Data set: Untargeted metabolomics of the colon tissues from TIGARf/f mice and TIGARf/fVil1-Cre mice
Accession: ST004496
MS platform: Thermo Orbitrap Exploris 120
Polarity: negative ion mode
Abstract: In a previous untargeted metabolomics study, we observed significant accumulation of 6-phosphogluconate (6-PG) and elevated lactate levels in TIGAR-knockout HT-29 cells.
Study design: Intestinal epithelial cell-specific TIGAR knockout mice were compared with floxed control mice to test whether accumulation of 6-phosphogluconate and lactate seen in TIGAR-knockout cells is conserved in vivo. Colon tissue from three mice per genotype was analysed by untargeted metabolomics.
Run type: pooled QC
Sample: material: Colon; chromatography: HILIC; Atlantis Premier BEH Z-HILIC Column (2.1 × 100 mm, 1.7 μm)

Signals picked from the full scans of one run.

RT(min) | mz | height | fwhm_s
6.13 | 112.052 | 1.6e6 | 2
6.13 | 116.929 | 6.6e5 | 8
6.19 | 88.040 | 6.6e5 | 5
6.20 | 89.024 | 2.3e6 | 5
6.20 | 112.052 | 1.6e6 | 2
6.21 | 168.989 | 9.8e5 | 10
6.21 | 116.929 | 6.6e5 | 2
6.21 | 83.025 | 5.8e5 | 9
6.23 | 88.040 | 6.8e5 | 2
6.25 | 89.024 | 2.2e6 | 4
6.25 | 116.929 | 6.6e5 | 2
6.25 | 133.014 | 6.2e5 | 4
6.26 | 168.989 | 9.9e5 | 2
6.27 | 88.040 | 6.7e5 | 2
6.27 | 609.129 | 1.4e6 | 11
6.27 | 134.047 | 6.6e5 | 4
6.27 | 631.111 | 5.4e5 | 12
6.27 | 133.014 | 5.8e5 | 1
6.28 | 116.929 | 5.3e5 | 2
6.30 | 89.024 | 2.2e6 | 3
6.30 | 112.052 | 1.7e6 | 6
6.32 | 194.906 | 9.7e5 | 9
6.33 | 168.989 | 1.0e6 | 4
6.33 | 134.047 | 6.5e5 | 3
6.33 | 83.025 | 5.4e5 | 1
6.35 | 83.025 | 6.0e5 | 3
6.35 | 112.052 | 1.6e6 | 3
6.36 | 134.047 | 6.7e5 | 3
6.37 | 89.024 | 2.1e6 | 4
6.37 | 88.040 | 6.9e5 | 5
6.38 | 116.929 | 6.2e5 | 2
6.39 | 134.047 | 5.6e5 | 2
6.42 | 535.084 | 2.1e6 | 19
6.42 | 112.052 | 1.6e6 | 1
6.42 | 168.989 | 9.9e5 | 5
6.43 | 143.991 | 5.6e5 | 2
6.43 | 89.024 | 2.1e6 | 3
6.43 | 88.040 | 6.6e5 | 3
6.44 | 83.025 | 5.7e5 | 5
6.44 | 535.586 | 7.8e5 | 20
6.45 | 89.024 | 2.1e6 | 2
6.45 | 168.989 | 1.0e6 | 3
6.46 | 116.929 | 6.3e5 | 4
6.46 | 112.052 | 1.7e6 | 7
6.48 | 83.025 | 6.0e5 | 3
6.51 | 116.929 | 5.9e5 | 3
6.52 | 134.047 | 6.5e5 | 3
6.52 | 89.024 | 2.1e6 | 2
6.53 | 168.989 | 1.0e6 | 2
6.53 | 194.906 | 7.4e5 | 16
6.55 | 116.929 | 5.8e5 | 3
6.55 | 88.040 | 6.7e5 | 7
6.58 | 89.024 | 2.0e6 | 1
6.58 | 143.991 | 6.0e5 | 4
6.59 | 83.025 | 5.7e5 | 6
6.62 | 116.929 | 5.6e5 | 6
6.62 | 89.024 | 2.2e6 | 4
6.62 | 83.025 | 5.6e5 | 7
6.63 | 143.991 | 5.9e5 | 1
6.64 | 89.024 | 2.0e6 | 1
6.64 | 168.989 | 1.0e6 | 8
6.64 | 143.991 | 5.8e5 | 2
6.65 | 134.047 | 6.1e5 | 2
6.68 | 134.047 | 6.4e5 | 4
6.69 | 88.040 | 6.8e5 | 6
6.71 | 116.929 | 5.4e5 | 4
6.71 | 143.991 | 6.3e5 | 2
6.73 | 89.024 | 2.1e6 | 6
6.73 | 168.989 | 1.0e6 | 2
6.75 | 112.052 | 1.6e6 | 5
6.75 | 134.047 | 6.0e5 | 3
6.76 | 89.024 | 2.1e6 | 4
6.76 | 143.991 | 6.5e5 | 2
6.77 | 146.966 | 2.9e6 | 14
6.79 | 143.991 | 6.8e5 | 1
6.79 | 116.929 | 5.4e5 | 1
6.79 | 112.052 | 1.6e6 | 3
6.79 | 83.025 | 5.6e5 | 7
6.80 | 134.047 | 5.9e5 | 3
6.81 | 89.024 | 2.1e6 | 4
6.81 | 168.989 | 1.0e6 | 5
6.83 | 116.929 | 5.5e5 | 4
6.83 | 143.991 | 7.1e5 | 3
6.83 | 88.040 | 6.7e5 | 6
6.84 | 112.052 | 1.6e6 | 3
6.85 | 141.017 | 2.0e6 | 12
6.85 | 134.047 | 6.1e5 | 1
6.87 | 146.966 | 3.1e6 | 6
6.87 | 194.906 | 6.1e5 | 3
6.87 | 89.024 | 2.0e6 | 1
6.89 | 143.991 | 7.3e5 | 3
6.89 | 83.025 | 5.5e5 | 5
6.91 | 112.052 | 1.6e6 | 2
6.91 | 143.991 | 7.2e5 | 1
6.92 | 89.024 | 2.1e6 | 5
6.93 | 168.989 | 1.0e6 | 3
6.94 | 146.966 | 3.3e6 | 5
6.94 | 194.906 | 5.8e5 | 10
6.97 | 88.040 | 6.2e5 | 2
7.00 | 168.989 | 1.0e6 | 2
